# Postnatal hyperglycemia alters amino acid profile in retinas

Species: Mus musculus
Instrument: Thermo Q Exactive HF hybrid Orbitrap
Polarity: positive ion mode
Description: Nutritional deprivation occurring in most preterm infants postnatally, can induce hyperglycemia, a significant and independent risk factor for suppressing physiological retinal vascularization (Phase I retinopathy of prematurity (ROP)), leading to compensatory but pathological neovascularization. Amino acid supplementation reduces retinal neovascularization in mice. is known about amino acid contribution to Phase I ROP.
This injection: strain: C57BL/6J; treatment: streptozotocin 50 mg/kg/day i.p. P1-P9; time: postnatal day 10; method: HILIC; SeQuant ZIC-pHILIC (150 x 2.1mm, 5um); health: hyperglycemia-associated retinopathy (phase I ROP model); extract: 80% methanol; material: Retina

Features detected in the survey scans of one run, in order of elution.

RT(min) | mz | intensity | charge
5.92 | 268.1549 | 5.7e4 | -
5.92 | 272.5985 | 5.7e4 | -
5.92 | 222.7921 | 5.6e4 | -
5.92 | 280.0901 | 4.2e4 | -
5.92 | 91.0296 | 3.7e4 | -
5.92 | 283.9547 | 3.5e4 | -
5.94 | 134.0548 | 1.2e5 | -
5.94 | 235.0121 | 1.0e5 | -
5.94 | 257.1133 | 7.2e4 | -
5.94 | 199.9728 | 6.7e4 | -
5.94 | 268.0392 | 6.2e4 | -
5.94 | 543.1867 | 5.6e4 | -
5.94 | 400.2439 | 5.6e4 | -
5.94 | 268.1683 | 4.7e4 | -
5.94 | 268.0443 | 3.8e4 | -
5.96 | 175.0535 | 3.0e5 | 1
5.96 | 222.7896 | 5.7e4 | -
5.98 | 192.0517 | 1.3e5 | -
5.98 | 177.9908 | 7.0e4 | -
5.98 | 135.0265 | 7.0e4 | -
5.98 | 137.0307 | 4.9e4 | -
5.98 | 198.1235 | 4.4e4 | -
5.98 | 97.0402 | 3.8e4 | -
5.98 | 628.3224 | 3.4e4 | -
6.00 | 91.0259 | 3.0e5 | -
6.00 | 99.0558 | 7.7e4 | -
6.00 | 100.0220 | 6.0e4 | -
6.00 | 495.2006 | 4.2e4 | -
6.00 | 316.1501 | 4.0e4 | -
6.02 | 266.8934 | 5.3e4 | -
6.04 | 133.9994 | 1.2e5 | -
6.04 | 179.0607 | 6.1e4 | -
6.04 | 180.1018 | 5.7e4 | -
6.06 | 136.0326 | 2.3e5 | -
6.06 | 200.1392 | 1.2e5 | -
6.06 | 258.1081 | 1.2e5 | -
6.06 | 303.9247 | 6.8e4 | -
6.06 | 303.2164 | 4.8e4 | -
6.06 | 135.0246 | 3.8e4 | -
6.06 | 101.0714 | 3.5e4 | -
6.08 | 264.0818 | 2.1e5 | 1
6.08 | 274.1643 | 2.1e5 | 1
6.08 | 311.1266 | 7.8e4 | -
6.08 | 247.1107 | 5.9e4 | -
6.08 | 162.9843 | 4.4e4 | -
6.10 | 136.0334 | 3.3e5 | -
6.10 | 177.0883 | 7.7e4 | -
6.10 | 223.1073 | 4.1e4 | -
6.10 | 260.1606 | 3.6e4 | -
6.10 | 132.9648 | 3.6e4 | -
6.12 | 136.0911 | 2.9e5 | 1
6.12 | 184.0967 | 2.0e5 | -
6.12 | 242.1129 | 1.6e5 | 1
6.12 | 246.1142 | 1.1e5 | -
6.12 | 238.1072 | 9.9e4 | 1
6.12 | 161.1647 | 3.4e4 | -
6.12 | 138.0622 | 3.4e4 | -
6.12 | 138.0684 | 3.4e4 | -
6.15 | 355.1721 | 1.9e5 | 1
6.15 | 124.0395 | 6.5e4 | -
6.15 | 304.0741 | 4.4e4 | -
6.17 | 126.0664 | 2.9e5 | -
6.17 | 220.1760 | 2.6e5 | 1
6.17 | 139.0502 | 1.6e5 | -
6.17 | 461.2104 | 1.2e5 | 1
6.17 | 169.9857 | 4.2e4 | -
6.17 | 172.1330 | 4.2e4 | -
6.19 | 276.1262 | 1.6e5 | -
6.19 | 324.0913 | 8.4e4 | -
6.19 | 453.1874 | 5.1e4 | 1
6.19 | 304.9154 | 4.2e4 | -
6.19 | 280.1330 | 3.7e4 | -
6.19 | 182.0560 | 3.7e4 | -
6.19 | 347.1492 | 3.6e4 | -
6.19 | 245.1176 | 3.6e4 | -
6.21 | 160.0968 | 3.9e5 | -
6.21 | 220.0580 | 2.9e5 | -
6.21 | 293.0739 | 1.2e5 | -
6.21 | 258.0738 | 1.1e5 | -
6.21 | 97.9919 | 4.6e4 | -
6.21 | 234.9821 | 4.5e4 | -
6.21 | 176.0705 | 3.6e4 | -
6.21 | 305.9229 | 3.3e4 | -
6.23 | 271.0920 | 2.8e5 | -
6.23 | 215.1389 | 2.3e5 | -
6.23 | 139.0178 | 1.8e5 | -
6.23 | 127.0728 | 1.4e5 | -
6.25 | 220.1782 | 1.5e5 | -
6.25 | 328.1387 | 7.5e4 | 1
6.28 | 158.1175 | 2.9e5 | 1
6.28 | 136.0909 | 2.5e5 | -
6.28 | 178.0531 | 2.5e5 | -
6.28 | 310.1757 | 7.8e4 | -
6.28 | 114.0554 | 5.5e4 | -
6.28 | 182.0602 | 4.7e4 | -
6.28 | 333.1762 | 4.5e4 | -
6.28 | 146.1174 | 4.2e4 | -
6.30 | 136.0330 | 2.2e5 | -
6.30 | 114.0443 | 1.5e5 | -
6.30 | 74.0607 | 1.4e5 | -
